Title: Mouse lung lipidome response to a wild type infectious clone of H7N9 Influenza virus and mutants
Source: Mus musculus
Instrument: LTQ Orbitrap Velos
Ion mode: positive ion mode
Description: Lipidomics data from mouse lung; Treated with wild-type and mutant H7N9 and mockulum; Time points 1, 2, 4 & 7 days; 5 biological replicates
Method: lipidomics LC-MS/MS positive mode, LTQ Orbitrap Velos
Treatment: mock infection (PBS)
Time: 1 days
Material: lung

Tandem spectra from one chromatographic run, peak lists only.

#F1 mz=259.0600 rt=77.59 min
<productMz>241.1621 242.1335 217.0025 201.1539 227.1780 151.1579 185.2152 213.1195 214.0912 223.1467 147.1811 145.0463 181.1754 153.1318 157.0340 149.0799 173.2260 189.1017</productMz>
<RelativeIntensity>999 988 735 617 365 243 239 225 159 158 155 145 128 106 101 98 96 88</RelativeIntensity>

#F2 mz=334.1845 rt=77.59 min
<productMz>316.1898 97.0643 316.2272 123.0805 164.1056 291.2514 99.0444 316.2986 104.8461 252.8650 141.0889 155.1891 175.9990 331.3130 101.0603 136.8277 158.9507</productMz>
<RelativeIntensity>999 769 598 550 432 391 388 370 330 311 304 294 284 283 280 279 255</RelativeIntensity>

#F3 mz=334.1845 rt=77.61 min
<productMz>317.1990 316.2238 274.1722 171.0959 101.0995 148.9039 109.0662 299.2148 99.1152 97.1185 169.1210 141.1008 112.9827 115.1188 289.3510 131.1119 123.0874 167.0927</productMz>
<RelativeIntensity>999 811 387 343 342 256 255 241 228 223 218 205 185 184 177 160 151 132</RelativeIntensity>

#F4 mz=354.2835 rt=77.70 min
<productMz>103.0571 175.0570 337.2416 336.3564 335.1994</productMz>
<RelativeIntensity>999 728 284 77 16</RelativeIntensity>

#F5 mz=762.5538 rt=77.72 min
<productMz>100.1118 184.0724 495.2635 551.3256 439.2004 607.3879 124.9993 185.0763 186.0774</productMz>
<RelativeIntensity>999 679 228 133 37 35 33 23 12</RelativeIntensity>

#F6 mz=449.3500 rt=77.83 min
<productMz>291.1390 290.1829 431.3902 141.0471 142.0911 309.2642 289.2228 308.1845 99.0614 100.0667 389.3785 307.2053 391.3490 143.1303 86.1154 149.0683 432.3304 430.3952</productMz>
<RelativeIntensity>999 943 841 734 591 356 344 248 227 169 157 140 117 114 105 104 101 92</RelativeIntensity>

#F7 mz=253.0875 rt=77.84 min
<productMz>211.0106 235.1334 195.0294 193.0296 217.2297 168.9607 207.2133 179.1156 197.1504 236.2526 123.0879 151.0522 165.1998 225.1504 210.0596 177.0822 163.1389 181.1227</productMz>
<RelativeIntensity>999 545 197 158 135 101 94 49 47 36 32 30 29 27 26 25 24 22</RelativeIntensity>

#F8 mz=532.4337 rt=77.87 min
<productMz>515.3450 514.4482 433.2990 474.3537 472.5296 487.3444 475.3310 497.3335 458.4200 524.0574 513.5637 473.3051 415.3739 451.4173 350.3852 481.3282 488.4582 444.3367</productMz>
<RelativeIntensity>999 577 509 121 98 84 58 52 52 50 49 47 45 44 37 35 35 35</RelativeIntensity>

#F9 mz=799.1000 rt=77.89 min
<productMz>781.8184 780.7825 739.7213 740.8334 755.6227 657.7087 782.7388 763.1053 429.1935 756.6488 738.6714 184.0884 743.6418 605.1748 699.7762 427.1731 524.4626 681.5944</productMz>
<RelativeIntensity>999 795 730 254 168 163 155 149 141 140 139 130 117 112 107 107 100 96</RelativeIntensity>

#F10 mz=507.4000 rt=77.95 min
<productMz>462.3615 489.3693 447.3149 461.4182 490.3396 448.3575 449.9829 471.4381 449.2117 419.4026 472.3935 445.4324 433.3511 225.0007 431.4116 377.2786 253.0655 407.2079</productMz>
<RelativeIntensity>999 850 172 132 130 111 108 96 82 44 43 42 39 34 34 32 31 29</RelativeIntensity>

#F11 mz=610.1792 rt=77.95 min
<productMz>355.0682 285.0084 221.0833 299.0607 149.0441 281.0498 239.0939 400.9829 415.0352 418.9936 283.2616 100.1117 344.9749 167.0546 266.9981 225.0423 268.9769 489.0505</productMz>
<RelativeIntensity>999 368 274 223 188 168 151 123 95 85 81 61 52 45 42 28 27 22</RelativeIntensity>

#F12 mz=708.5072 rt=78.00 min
<productMz>495.2631 551.3250 439.2012 607.3875 100.1116 184.0718 448.8029 233.1883 383.1360 514.8842 133.0863 571.1746 185.0760 550.6818 355.6582 550.6313 238.9302 102.9078</productMz>
<RelativeIntensity>999 447 224 89 59 50 35 25 22 16 13 12 12 11 11 11 10 10</RelativeIntensity>

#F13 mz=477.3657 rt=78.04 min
<productMz>459.3902 460.2838 419.2708 403.3086 417.4163 441.4456 255.0752 389.3435 421.3451 435.2903 431.3512 151.1296 347.2819 365.3831 433.4250 125.0864 361.2517 345.2835</productMz>
<RelativeIntensity>999 265 134 132 131 120 101 76 76 75 74 64 63 57 49 49 48 44</RelativeIntensity>

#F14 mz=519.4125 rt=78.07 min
<productMz>501.4711 461.3031 502.4052 459.3233 420.3699 474.3133 443.3026 503.2322 473.3980 457.3849 483.5143 313.1638 445.3534 281.1071 431.2992 389.3877 419.4524 151.0852</productMz>
<RelativeIntensity>999 232 145 136 94 86 85 81 80 78 69 54 52 50 48 47 46 42</RelativeIntensity>

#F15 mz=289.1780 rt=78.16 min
<productMz>271.1295 229.0266 106.1190 272.1994 107.1029 228.2139 230.0005 247.1171 253.2313 227.1862 231.2186 243.1507 205.0975 233.2224 195.0914 121.0494 244.1337 217.0746</productMz>
<RelativeIntensity>999 529 355 202 175 156 146 146 130 120 112 110 98 96 84 61 59 59</RelativeIntensity>

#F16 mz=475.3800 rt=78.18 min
<productMz>419.2469 457.3681 303.2005 289.1780 317.1625 363.2699 417.4022 307.1442 238.0728 415.2071 141.1281 169.1729 239.1144 335.2880 155.1535 458.3218 149.0170 237.0675</productMz>
<RelativeIntensity>999 599 237 226 201 200 159 152 144 130 128 108 104 93 85 85 71 69</RelativeIntensity>

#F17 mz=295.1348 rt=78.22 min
<productMz>237.0372 277.1462 235.0901 259.1222 249.1826 278.1750 123.0771 253.0022 207.0305 149.0841 137.1205 177.1242 157.0463 267.2464 238.1071 183.2132 109.1309 159.1762</productMz>
<RelativeIntensity>999 767 150 129 93 77 64 63 61 57 42 39 38 37 34 31 31 28</RelativeIntensity>

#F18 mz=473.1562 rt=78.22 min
<productMz>195.0347 237.0815 116.9674 103.0749 417.2168 361.1549 100.1118 267.1200 181.0822 209.0741 237.1064 123.0422 455.4491 164.1088 182.8335 338.9206 341.1566 468.7130</productMz>
<RelativeIntensity>999 347 179 154 121 111 47 36 28 22 21 20 18 18 17 17 17 17</RelativeIntensity>

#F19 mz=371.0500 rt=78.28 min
<productMz>328.9506 259.1000 353.1352 355.0581 194.9713 241.1785 128.9567 147.0811 311.1845 294.9899 352.1893 354.2866 313.1170 111.0493 268.2188 325.1664 269.0703 106.0300</productMz>
<RelativeIntensity>999 501 416 319 216 190 183 143 139 124 109 64 58 54 51 47 43 40</RelativeIntensity>

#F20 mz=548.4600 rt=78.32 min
<productMz>100.1118 101.1152 548.4554 305.1344 123.0797 109.1000 153.1056 279.7280 208.1348 154.1969 240.8857 95.0855 488.0288 225.8578 191.8868 240.7902 268.0614</productMz>
<RelativeIntensity>999 106 48 46 44 37 36 34 32 32 31 31 30 30 27 27 26</RelativeIntensity>

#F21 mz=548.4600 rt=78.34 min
<productMz>530.5363 449.4422 531.3996 529.8981 488.4635 448.3807 512.4400 418.2582 490.4026 305.1799 475.5092 489.6962 486.5279 513.3404 491.3326 306.2302 503.4325 291.1898</productMz>
<RelativeIntensity>999 543 527 394 222 196 193 168 166 126 125 105 104 104 98 87 83 67</RelativeIntensity>

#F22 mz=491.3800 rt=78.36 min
<productMz>473.3263 431.1931 474.4331 435.2690 482.8425 417.2229 403.2137 455.4755 433.3570 333.2494 392.2890 445.3515 450.0320 391.3791 463.5547 379.1358 434.3207 449.2722</productMz>
<RelativeIntensity>999 143 137 122 96 88 82 78 74 61 60 50 50 49 43 42 37 37</RelativeIntensity>

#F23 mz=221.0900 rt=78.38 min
<productMz>118.9833 221.0869 161.0300 179.0405 104.9677 116.9677 132.9989 102.9521 136.9937 90.9521 160.9262</productMz>
<RelativeIntensity>999 939 550 212 117 84 57 46 28 27 21</RelativeIntensity>

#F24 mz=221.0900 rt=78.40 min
<productMz>203.1530 160.9812 163.0976 193.2235 175.1130 165.0738 179.0697 204.2201 179.9228 177.1125 123.1179 135.1370 177.9961 164.1738 137.0457 125.1116 131.0381 151.1651</productMz>
<RelativeIntensity>999 273 188 153 135 131 131 103 88 75 68 46 39 39 33 31 30 29</RelativeIntensity>

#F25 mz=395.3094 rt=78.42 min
<productMz>377.3450 359.3107 335.2223 378.3843 109.1424 151.0766 123.1035 165.1461 193.1584 295.1778 337.2576 235.2295 125.1541 317.2986 307.2391 233.2887 353.3923 137.1258</productMz>
<RelativeIntensity>999 216 155 130 117 104 97 88 86 82 81 77 70 65 63 63 60 55</RelativeIntensity>

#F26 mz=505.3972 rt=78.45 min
<productMz>487.5190 447.2880 445.2750 488.3999 497.1051 431.4234 417.1562 469.4195 321.3831 460.4518 429.2889 387.3172 255.1485 448.4501 225.0589 375.3577 473.4156 416.4734</productMz>
<RelativeIntensity>999 292 271 253 163 140 129 121 95 94 91 86 86 79 71 70 69 67</RelativeIntensity>

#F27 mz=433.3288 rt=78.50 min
<productMz>275.0789 289.0550 141.0641 127.0710 320.9568 322.9090 85.0979 293.1625 307.1945 415.3546 149.0041 318.9446 210.9675 375.3855 416.2690 321.8791 345.1720 208.8937</productMz>
<RelativeIntensity>999 914 570 515 478 337 264 258 229 173 168 91 55 43 40 38 34 29</RelativeIntensity>

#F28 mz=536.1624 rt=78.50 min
<productMz>299.0603 281.0498 149.0441 415.0345 344.9747 359.0267 167.0544 221.0832 223.0623 341.0161 100.1117 476.8685 239.0935 326.9637 147.0648 225.0412 417.8554 355.0679</productMz>
<RelativeIntensity>999 713 512 426 220 177 119 111 103 88 73 54 52 52 37 35 27 22</RelativeIntensity>

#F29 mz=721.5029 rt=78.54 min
<productMz>184.0722 185.0763 100.1117 523.3224 99.0179 635.3434 653.7899 388.3627 378.7136 366.9825 413.1242 594.3527 535.8130</productMz>
<RelativeIntensity>999 150 113 44 44 43 42 40 38 36 36 35 33</RelativeIntensity>

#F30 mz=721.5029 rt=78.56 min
<productMz>703.7494 661.5205 184.1235 702.8452 591.4391 687.3112 647.2531 663.6378 704.7537 515.4742 664.9011 685.7410 633.1963 662.9076 573.5404 517.5126 559.3647 578.6564</productMz>
<RelativeIntensity>999 688 291 270 215 192 172 161 138 137 134 132 128 119 117 115 104 102</RelativeIntensity>

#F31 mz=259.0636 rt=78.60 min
<productMz>241.1099 242.2161 217.1758 199.2012 231.2004 156.9996 147.1444 175.1467 185.1154 183.1258 201.1605 213.2604 123.0911 224.2271 175.8770 159.1126 191.1843 229.1768</productMz>
<RelativeIntensity>999 569 463 408 210 194 178 176 168 166 163 155 149 145 108 97 95 82</RelativeIntensity>

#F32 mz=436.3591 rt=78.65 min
<productMz>391.2408 100.0777 418.3554 419.3973 322.8936 378.2807 417.4706 400.2718 324.0449 325.0041 337.3267 380.2038 376.2947 401.2798 377.2429 351.0473 295.1441 381.2738</productMz>
<RelativeIntensity>999 538 255 119 41 38 35 31 29 29 28 27 26 24 24 24 22 22</RelativeIntensity>

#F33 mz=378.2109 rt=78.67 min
<productMz>360.3192 361.2479 318.1283 320.3013 359.3950 343.1911 100.0452 315.2477 113.0781 333.2502 248.1533 115.0931 123.0991 336.3036 101.0796 155.1192 279.2341 319.1330</productMz>
<RelativeIntensity>999 560 360 241 189 186 170 156 147 142 126 125 121 115 112 112 106 105</RelativeIntensity>

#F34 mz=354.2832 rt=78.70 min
<productMz>103.0462 175.0326 337.2007 335.2628 100.0886</productMz>
<RelativeIntensity>999 681 310 15 10</RelativeIntensity>

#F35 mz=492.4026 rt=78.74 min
<productMz>448.3370 475.4578 447.3426 433.3527 449.1091 476.3458 457.5209 435.3504 290.2278</productMz>
<RelativeIntensity>999 126 126 28 19 16 13 13 10</RelativeIntensity>

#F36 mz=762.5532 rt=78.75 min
<productMz>100.1117 184.0723 495.2635 551.3256 124.9992 439.2022 185.0760 607.3859 186.0766</productMz>
<RelativeIntensity>999 904 240 133 45 36 35 33 15</RelativeIntensity>

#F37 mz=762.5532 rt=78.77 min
<productMz>663.4740 183.9619 607.4646 744.8452 744.1569 577.6300 702.6058 664.3704 745.7668 507.2643 621.6609 645.6665 699.6902 704.6493 505.1923 686.6443</productMz>
<RelativeIntensity>999 186 133 60 36 22 20 20 20 15 14 13 13 12 11 11</RelativeIntensity>

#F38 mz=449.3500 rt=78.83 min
<productMz>449.3551 149.0223 109.1003 150.0260 123.1159 100.1113 111.1164 95.0850 137.1311 382.0354 230.2906 445.8631 292.9719 161.1534 124.1102 151.9229</productMz>
<RelativeIntensity>999 285 269 247 163 155 140 130 119 87 82 82 78 77 73 73</RelativeIntensity>

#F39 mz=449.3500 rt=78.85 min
<productMz>291.1454 290.1684 431.3976 141.0540 142.0785 309.1982 289.1605 308.2140 99.0896 85.1005 143.0508 100.0988 389.3101 391.2791 432.2908 307.2827 433.1101 413.4068</productMz>
<RelativeIntensity>999 880 880 807 708 406 401 300 247 246 196 148 145 128 114 91 81 75</RelativeIntensity>

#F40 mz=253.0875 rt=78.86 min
<productMz>168.9831 108.9261 132.9623 211.0297 126.9365 116.9674 195.0348 100.1117 150.9728 217.1574 123.0798 109.1008 195.0998 211.1521 123.1159 149.1313 235.1649 179.0667</productMz>
<RelativeIntensity>999 685 219 196 139 98 92 64 43 41 39 37 36 32 31 30 28 27</RelativeIntensity>

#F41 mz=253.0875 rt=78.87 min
<productMz>210.9852 235.1314 194.9530 192.9884 217.0882 207.1664 168.9300 123.1364 179.1347 225.2057 210.1061 197.0910 151.0825 236.1341 135.0781 165.1737 153.0718 147.1319</productMz>
<RelativeIntensity>999 637 215 159 140 79 65 48 44 38 28 27 25 24 24 23 22 20</RelativeIntensity>

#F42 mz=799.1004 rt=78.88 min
<productMz>184.0724 314.9220 429.0632 312.9218 100.1119 197.0767 165.9440 90.9770 219.8298 730.9141 796.4387 146.9812 482.4901 536.0568 618.1734 184.7760 740.0752 309.1654</productMz>
<RelativeIntensity>999 418 313 123 117 88 70 67 65 64 64 64 62 60 59 58 58 58</RelativeIntensity>

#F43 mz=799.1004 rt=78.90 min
<productMz>739.5470 781.7123 780.6787 740.7157 184.0548 763.6121 755.6317 605.1641 782.6682 411.0537 741.7351 379.3293 429.1854 657.7224 525.5031 593.5138 547.3095 524.5605</productMz>
<RelativeIntensity>999 914 644 398 240 162 140 125 118 105 102 101 95 92 90 87 77 74</RelativeIntensity>

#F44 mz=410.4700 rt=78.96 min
<productMz>410.4741 392.3560 216.9616 393.3244 350.2730 374.3666 311.2320 365.3596 352.1620 375.3407 123.0337 369.0248 351.1664 323.2104 382.2109 364.3454 111.1431 296.3081</productMz>
<RelativeIntensity>999 123 67 65 26 17 13 12 12 11 10 10 9 8 8 7 6 6</RelativeIntensity>

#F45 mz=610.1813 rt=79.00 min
<productMz>355.0682 285.0083 221.0832 299.0603 149.0442 239.0936 281.0500 400.9824 283.2620 415.0347 418.9934 344.9746 266.9978 100.1118 167.0549 311.2932 255.2304 225.0415</productMz>
<RelativeIntensity>999 337 289 205 179 166 155 128 120 86 79 58 52 49 46 26 25 22</RelativeIntensity>

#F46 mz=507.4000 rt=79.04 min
<productMz>462.3796 489.4707 450.1173 461.4823 447.3634 471.5401 490.5094 488.6514 448.3539 449.4411 463.1537 445.3999 407.4089 419.3084 253.1310 321.3667 225.1740 403.3609</productMz>
<RelativeIntensity>999 732 207 172 165 117 105 100 95 86 84 40 37 33 31 27 25 25</RelativeIntensity>

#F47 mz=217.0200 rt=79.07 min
<productMz>199.0934 173.0904 157.1843 155.1301 175.8578 189.1114 159.1440 161.1140 158.1293 115.1420 99.1100 141.1518 114.1287 185.1781 198.2030 133.1093 110.9806 135.0869</productMz>
<RelativeIntensity>999 529 528 488 317 179 170 120 104 75 56 56 51 50 49 47 47 46</RelativeIntensity>

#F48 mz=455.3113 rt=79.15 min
<productMz>437.3007 438.4109 395.0206 325.1801 267.1660 315.0629 367.1350 329.2041 381.2870 397.3260 419.3823 323.1762 341.1802 399.2862 123.0173 209.1089 413.2212 137.0702</productMz>
<RelativeIntensity>999 352 281 210 178 175 150 111 109 100 99 99 87 87 84 79 76 75</RelativeIntensity>

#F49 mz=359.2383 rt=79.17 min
<productMz>341.2375 342.2774 299.0177 317.1447 271.1625 285.2270 295.2133 303.2395 314.2087 211.0876 323.2390 301.1547 197.0381 315.1817 287.1927 97.0520 300.1615 331.3758</productMz>
<RelativeIntensity>999 470 255 164 159 133 123 118 100 97 86 82 82 78 76 74 70 69</RelativeIntensity>

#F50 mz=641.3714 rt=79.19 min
<productMz>623.6866 194.9967 622.6635 583.3599 283.3311 624.6263 581.5916 567.1490 599.6779 469.4322 447.3627 582.6101 312.2029 435.4177 279.1360 606.5974 451.4784 409.2909</productMz>
<RelativeIntensity>999 392 386 276 268 246 244 190 190 156 147 137 133 117 96 96 96 96</RelativeIntensity>

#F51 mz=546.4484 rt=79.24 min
<productMz>447.3531 529.3934 528.2913 488.2168 511.4858 276.3297 486.5637 490.5172 510.8445 448.2795 500.4862 289.2398 352.0396 169.1477 462.8459 300.7008</productMz>
<RelativeIntensity>999 188 143 45 32 18 16 15 14 13 13 12 11 11 11 10</RelativeIntensity>

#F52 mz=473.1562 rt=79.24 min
<productMz>195.0347 237.0816 103.0748 417.2166 116.9673 361.1547 100.1118 267.1176 134.9777 255.1184 209.0770 296.9438 181.0813 325.1596 139.0726 167.1540 137.0566 104.0783</productMz>
<RelativeIntensity>999 335 177 158 157 103 52 47 40 39 38 36 36 35 29 28 26 26</RelativeIntensity>

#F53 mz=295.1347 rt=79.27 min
<productMz>277.1884 237.0818 235.1425 259.2395 149.0842 249.2825 253.1867 278.1167 123.1060 237.9551 221.0493 207.1655 137.0704 276.2498 157.0228 151.0756 159.0737 223.1556</productMz>
<RelativeIntensity>999 943 186 183 146 107 104 96 73 64 57 50 47 47 45 45 42 41</RelativeIntensity>

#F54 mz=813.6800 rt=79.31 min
<productMz>183.9953 795.7448 628.5917 794.9159 796.6992 753.8235 755.7784 754.6757 619.0583 751.8405 673.6532 728.4584 627.5896 630.9382 725.7838 672.6112 697.5867 737.6089</productMz>
<RelativeIntensity>999 406 190 60 46 43 35 33 28 26 24 23 23 22 22 18 16 15</RelativeIntensity>

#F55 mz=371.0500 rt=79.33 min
<productMz>329.0092 259.1428 353.1725 355.1139 194.9840 129.0240 241.1672 311.1438 146.9899 294.9655 352.1927 268.2899 354.1694 269.1038 255.1838 283.1978 313.1945 237.0842</productMz>
<RelativeIntensity>999 513 403 342 242 185 172 143 138 114 100 98 64 54 45 43 40 35</RelativeIntensity>

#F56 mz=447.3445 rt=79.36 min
<productMz>289.1077 141.0956 307.1939 85.0922 99.1187 148.9788 290.1176 429.3310 166.9892 431.0787</productMz>
<RelativeIntensity>999 701 332 168 155 52 16 15 15 13</RelativeIntensity>

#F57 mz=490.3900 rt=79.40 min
<productMz>391.2864 472.4015 473.3848 445.3559 455.3693 430.4059 450.1339 471.4879 432.2997 454.2876 427.2352 444.4004 481.3084 303.2814 448.4583 482.0215 359.3972 433.2142</productMz>
<RelativeIntensity>999 876 392 373 208 198 178 152 139 118 93 77 59 57 55 55 54 54</RelativeIntensity>

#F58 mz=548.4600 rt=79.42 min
<productMz>530.5835 449.3578 531.4057 489.8280 448.4330 488.4237 418.3003 306.2797 512.4029 490.7798 460.4856 305.1339 513.3920 475.4844 491.4094 529.6450 431.0916 492.3974</productMz>
<RelativeIntensity>999 448 406 240 237 228 174 171 145 115 99 97 97 90 79 78 75 73</RelativeIntensity>

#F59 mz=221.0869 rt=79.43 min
<productMz>221.0866 118.9832 161.0298 179.0404 104.9676 116.9676 132.9987 102.9520 160.9259 90.9520 136.9938 179.1049 161.1317 203.1785</productMz>
<RelativeIntensity>999 954 553 204 106 77 52 44 31 25 23 11 10 10</RelativeIntensity>

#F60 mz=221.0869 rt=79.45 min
<productMz>203.0714 161.0379 162.9955 175.1544 179.1082 165.1103 204.0525 147.0769 177.1588 193.2054 137.1369 133.0925 151.0723 201.8090 119.0792 161.9774 122.1430 159.1386</productMz>
<RelativeIntensity>999 522 275 266 255 194 122 98 90 86 67 64 57 53 52 51 50 43</RelativeIntensity>

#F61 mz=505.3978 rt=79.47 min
<productMz>487.3117 447.1351 445.3486 488.3150 417.2675 459.4751 496.6029 460.3484 391.3643 406.3048 461.4308 470.3081 431.3481 448.0368 435.4065 331.2725 359.1074 283.2643</productMz>
<RelativeIntensity>999 246 168 154 117 92 82 81 80 70 60 54 53 52 52 50 45 44</RelativeIntensity>

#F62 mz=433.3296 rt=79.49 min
<productMz>275.0639 289.1599 141.0769 127.0475 320.9001 322.9317 85.1115 293.1146 307.2018 415.3696 148.9695 99.0959 318.9489 210.9251 416.3844 375.2148 209.0461 321.9690</productMz>
<RelativeIntensity>999 914 626 573 458 352 309 303 212 211 189 149 75 55 50 46 45 31</RelativeIntensity>

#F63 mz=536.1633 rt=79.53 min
<productMz>299.0605 281.0500 149.0442 415.0348 344.9748 359.0273 167.0548 221.0833 223.0626 341.0163 326.9640 100.1119 239.0940 417.8549 225.0417 476.8686 147.0648 355.0690</productMz>
<RelativeIntensity>999 770 572 403 255 153 137 107 93 87 66 62 59 49 45 44 39 27</RelativeIntensity>

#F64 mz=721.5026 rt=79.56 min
<productMz>184.0723 185.0759 100.1117 181.0827 266.1332 208.9830 366.9463 209.0227 490.6837 431.3220 237.1036 472.7927 699.8408 237.9992</productMz>
<RelativeIntensity>999 137 86 54 49 48 47 47 46 46 44 42 42 40</RelativeIntensity>

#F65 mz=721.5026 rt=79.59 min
<productMz>703.5848 661.5787 184.0744 702.8275 704.6119 663.4163 533.4412 647.5023 633.5043 664.5397 519.3695 469.4352 591.2338 531.3433 689.4313 686.9496 377.3008 685.6483</productMz>
<RelativeIntensity>999 752 277 247 229 228 180 171 149 136 125 120 114 109 107 103 103 95</RelativeIntensity>

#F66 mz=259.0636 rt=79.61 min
<productMz>241.1457 217.0880 199.1618 231.2731 242.1510 213.1523 227.2343 157.0348 161.1371 185.0624 201.2402 143.1316 147.1724 198.0643 179.0967 229.0184 169.1056 163.1805</productMz>
<RelativeIntensity>999 773 557 391 361 335 211 182 161 160 158 144 139 107 107 104 103 95</RelativeIntensity>

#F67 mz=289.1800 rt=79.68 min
<productMz>172.9707 174.9137 106.0858 229.0331 144.9397 107.0891 116.9084 228.2025 190.9814 232.9914 227.2007 271.2053 162.9710 224.9636 271.1667 179.0727 160.9754 173.9708</productMz>
<RelativeIntensity>999 660 421 337 134 127 126 106 80 74 69 50 47 40 38 37 33 31</RelativeIntensity>

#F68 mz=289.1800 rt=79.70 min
<productMz>271.2246 228.9313 106.0814 272.1934 231.1324 107.1052 230.0046 247.1863 227.2798 243.1877 261.1329 232.1167 109.1053 253.1992 122.9984 189.1382 205.1916 201.2485</productMz>
<RelativeIntensity>999 798 575 311 268 227 211 141 140 130 106 99 83 73 66 66 64 58</RelativeIntensity>

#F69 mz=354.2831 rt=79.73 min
<productMz>103.0663 175.0369 337.2335 335.3411 175.7891 100.1265</productMz>
<RelativeIntensity>999 741 306 14 13 10</RelativeIntensity>

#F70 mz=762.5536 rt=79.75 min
<productMz>100.1118 184.0724 551.3262 607.3885 495.2636 185.0762 663.4503 124.9992</productMz>
<RelativeIntensity>999 724 150 107 81 32 31 14</RelativeIntensity>

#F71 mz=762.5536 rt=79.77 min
<productMz>663.4884 183.9939 607.5073 664.5433 744.8136 745.8207 577.6656 744.0244 702.6787 184.9920 507.1120</productMz>
<RelativeIntensity>999 124 76 35 29 28 26 23 21 14 14</RelativeIntensity>

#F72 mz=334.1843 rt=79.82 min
<productMz>316.1291 317.1933 96.9952 299.0817 101.0656 171.1078 115.0739 113.0075 274.2017 109.0284 167.0460 169.0375 123.0389 111.1192 155.1638 149.0531 204.1399 99.0605</productMz>
<RelativeIntensity>999 977 446 400 374 348 270 259 251 241 219 217 209 180 169 159 136 128</RelativeIntensity>

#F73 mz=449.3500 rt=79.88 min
<productMz>291.1919 290.1383 431.4088 141.0378 142.0519 289.1844 309.1974 308.2070 85.0892 99.1264 389.2281 143.1219 432.2638 430.4333 413.3989 307.1466 391.3176 433.1329</productMz>
<RelativeIntensity>999 911 784 726 598 410 348 304 249 198 177 152 115 101 96 84 83 82</RelativeIntensity>

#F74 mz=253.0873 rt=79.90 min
<productMz>211.0210 235.1728 195.0677 193.0703 217.2245 168.9371 151.0846 207.1738 236.1577 197.0943 179.1165 123.0634 177.0936 210.1506 211.7768 165.1215 194.2073 181.1717</productMz>
<RelativeIntensity>999 761 278 205 121 110 73 69 62 55 45 40 40 39 39 39 35 30</RelativeIntensity>
